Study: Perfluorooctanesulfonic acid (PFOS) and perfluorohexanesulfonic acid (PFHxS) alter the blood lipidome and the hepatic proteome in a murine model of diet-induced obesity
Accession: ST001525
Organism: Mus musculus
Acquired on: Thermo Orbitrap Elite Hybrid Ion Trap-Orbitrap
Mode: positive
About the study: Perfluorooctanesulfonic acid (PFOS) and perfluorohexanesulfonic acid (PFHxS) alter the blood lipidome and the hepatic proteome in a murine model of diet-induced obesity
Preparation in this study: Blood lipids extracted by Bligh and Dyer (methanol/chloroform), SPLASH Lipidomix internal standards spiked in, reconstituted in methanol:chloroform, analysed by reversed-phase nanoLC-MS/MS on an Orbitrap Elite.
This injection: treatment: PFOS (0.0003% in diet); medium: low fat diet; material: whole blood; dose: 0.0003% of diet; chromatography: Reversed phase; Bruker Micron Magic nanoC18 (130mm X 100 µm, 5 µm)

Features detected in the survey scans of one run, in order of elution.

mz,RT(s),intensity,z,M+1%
742.800,535,1.3e3,-,-
1008.794,535,7.6e2,-,-
1040.270,535,7.5e2,-,-
1053.774,536,8.8e2,-,-
612.782,536,7.9e2,-,-
714.776,540,1.4e3,-,-
845.799,540,1.1e3,-,-
1104.771,540,8.1e2,-,-
1014.750,540,8.1e2,-,-
872.758,540,7.2e2,-,-
839.782,540,6.9e2,-,-
980.769,542,1.4e3,1,47
929.772,542,1.2e3,1,48
1189.749,542,8.3e2,-,-
1059.791,544,1.1e3,-,-
1116.745,544,9.0e2,1,72
1195.766,544,8.2e2,-,-
456.864,546,1.0e3,-,-
433.889,546,8.4e2,-,-
851.756,546,8.1e2,-,-
470.850,547,7.0e2,-,-
527.069,550,1.3e3,-,-
356.073,553,2.8e3,-,-
449.121,553,8.1e2,-,-
358.071,553,7.3e2,-,-
582.103,558,8.0e2,-,-
521.118,558,7.9e2,-,-
430.888,561,8.7e3,1,10
428.891,561,3.3e3,-,-
434.882,561,3.0e3,-,-
452.870,561,2.6e3,-,-
454.867,561,2.2e3,-,-
450.873,561,1.4e3,-,-
436.879,561,8.9e2,-,-
866.801,565,6.9e2,-,-
689.158,567,6.9e2,-,-
566.828,571,2.4e3,-,-
618.830,571,2.1e3,-,-
436.870,571,1.9e3,-,-
754.805,571,1.7e3,-,-
624.847,571,1.5e3,-,-
488.872,571,1.5e3,-,-
709.824,571,1.4e3,-,-
703.807,571,1.3e3,-,-
787.780,571,1.2e3,-,-
573.850,571,1.2e3,-,-
430.853,571,1.1e3,-,-
424.897,571,1.0e3,-,-
890.780,571,9.9e2,-,-
760.761,571,7.5e2,-,-
515.831,571,7.0e2,-,-
600.869,574,9.2e2,-,-
395.080,580,7.6e2,-,-
743.194,585,7.0e2,-,-
509.874,585,6.9e2,-,-
436.879,592,9.4e2,-,-
850.251,599,1.3e3,-,-
430.888,600,1.0e4,1,9
428.891,600,5.6e3,1,13
452.870,600,4.9e3,-,-
434.882,600,4.0e3,-,-
454.867,600,3.8e3,-,-
450.873,600,2.3e3,-,-
456.864,600,1.2e3,-,-
436.880,601,8.7e2,-,-
522.113,603,9.0e2,-,-
418.995,604,1.4e3,-,-
1074.307,607,7.7e2,-,-
492.053,612,7.3e2,-,-
450.114,612,7.1e2,-,-
1053.774,613,7.8e2,-,-
379.916,615,7.7e2,-,-
1073.308,625,1.4e3,-,-
850.251,625,1.3e3,-,-
618.830,635,1.4e3,-,-
754.805,635,1.4e3,-,-
573.850,635,7.4e2,-,-
890.780,635,7.4e2,-,-
432.885,637,9.4e3,-,-
450.873,637,2.6e3,-,-
430.888,639,1.2e4,-,-
428.891,639,6.3e3,1,11
434.882,639,4.2e3,-,-
452.870,639,4.0e3,-,-
454.867,639,3.5e3,-,-
1074.308,640,7.5e2,-,-
428.891,654,8.5e3,-,-
452.870,654,6.8e3,-,-
434.882,654,6.5e3,-,-
454.867,654,5.6e3,-,-
450.873,654,3.6e3,-,-
456.864,654,2.3e3,-,-
436.879,654,1.8e3,-,-
375.095,657,7.9e2,-,-
760.220,663,1.1e3,-,-
432.885,665,7.2e3,-,-
428.891,665,4.7e3,-,-
434.882,665,2.9e3,-,-
452.870,666,3.5e3,-,-
454.867,666,2.7e3,-,-
394.083,671,1.2e3,-,-
544.118,671,6.9e2,-,-
357.073,675,1.5e3,-,-
580.124,681,7.9e2,-,-
686.199,683,3.4e3,-,-
758.222,683,2.4e3,1,63
359.064,683,9.9e2,-,-
356.073,685,2.9e3,-,-
668.176,685,2.7e3,-,-
607.210,685,1.1e3,-,-
369.122,685,9.9e2,-,-
670.174,685,9.8e2,-,-
470.098,688,1.3e3,-,-
653.143,690,9.3e2,-,-
815.214,696,1.7e3,1,67
521.118,696,8.8e2,-,-
689.158,705,1.2e3,-,-
703.808,707,7.3e2,-,-
787.780,709,9.0e2,-,-
464.894,709,7.3e2,-,-
866.802,709,7.0e2,-,-
379.917,715,7.4e2,-,-
543.117,716,2.0e3,-,-
709.824,716,6.9e2,-,-
350.987,720,8.6e2,-,-
395.062,720,7.9e2,-,-
454.867,721,2.4e3,-,-
581.102,724,2.2e3,-,-
616.140,724,1.3e3,-,-
593.158,727,1.5e4,-,-
743.193,727,1.2e3,1,46
690.159,727,7.5e2,-,-
356.073,729,2.9e3,-,-
481.154,729,7.2e2,-,-
601.088,731,1.4e3,-,-
540.159,731,1.1e3,-,-
687.200,735,1.2e3,-,-
428.891,737,7.5e3,-,-
434.882,737,5.6e3,-,-
450.873,737,2.3e3,-,-
452.870,740,4.1e3,1,10
394.301,740,1.8e3,-,-
436.879,740,1.2e3,-,-
469.329,740,9.4e2,-,-
476.199,740,7.8e2,-,-
602.088,740,7.4e2,-,-
459.172,742,9.7e2,-,-
414.270,744,3.2e3,-,-
456.864,744,1.6e3,-,-
363.070,754,7.3e2,-,-
754.805,763,7.0e2,-,-
442.301,767,7.1e2,-,-
550.217,769,1.1e3,-,-
359.064,784,7.0e2,-,-
469.081,786,8.8e2,-,-
392.288,790,1.3e3,-,-
431.892,790,9.9e2,-,-
1189.749,796,7.3e2,-,-
430.888,799,1.4e4,1,10
452.870,799,6.5e3,-,-
454.867,799,4.5e3,-,-
450.873,799,3.3e3,-,-
456.864,799,2.0e3,-,-
436.879,799,1.2e3,-,-
817.212,804,9.4e2,-,-
376.899,804,7.1e2,-,-
540.159,811,1.1e3,-,-
617.137,816,9.4e2,-,-
433.047,816,6.9e2,-,-
1144.768,818,7.3e2,-,-
1110.788,820,8.3e2,-,-
816.215,824,9.4e2,-,-
397.123,824,8.0e2,-,-
356.073,829,2.4e3,-,-
614.179,848,1.1e3,-,-
375.095,848,7.3e2,-,-
393.297,854,7.5e3,1,26
356.073,854,2.2e3,-,-
369.129,854,1.8e3,-,-
793.797,856,7.9e2,-,-
702.802,856,7.4e2,-,-
418.033,861,9.1e2,-,-
476.198,861,7.4e2,-,-
815.214,868,2.3e3,1,63
475.003,870,8.8e2,-,-
844.795,876,7.1e2,-,-
821.820,878,6.9e2,-,-
655.122,879,7.5e2,-,-
464.150,885,7.3e2,-,-
452.870,886,2.6e3,-,-
454.867,886,2.0e3,-,-
450.873,886,1.5e3,-,-
431.892,886,9.7e2,-,-
433.889,888,7.0e2,-,-
407.096,895,9.2e2,-,-
597.132,902,7.4e2,-,-
356.073,915,2.1e3,-,-
425.215,915,7.2e2,-,-
448.099,915,7.1e2,-,-
392.288,921,1.4e3,-,-
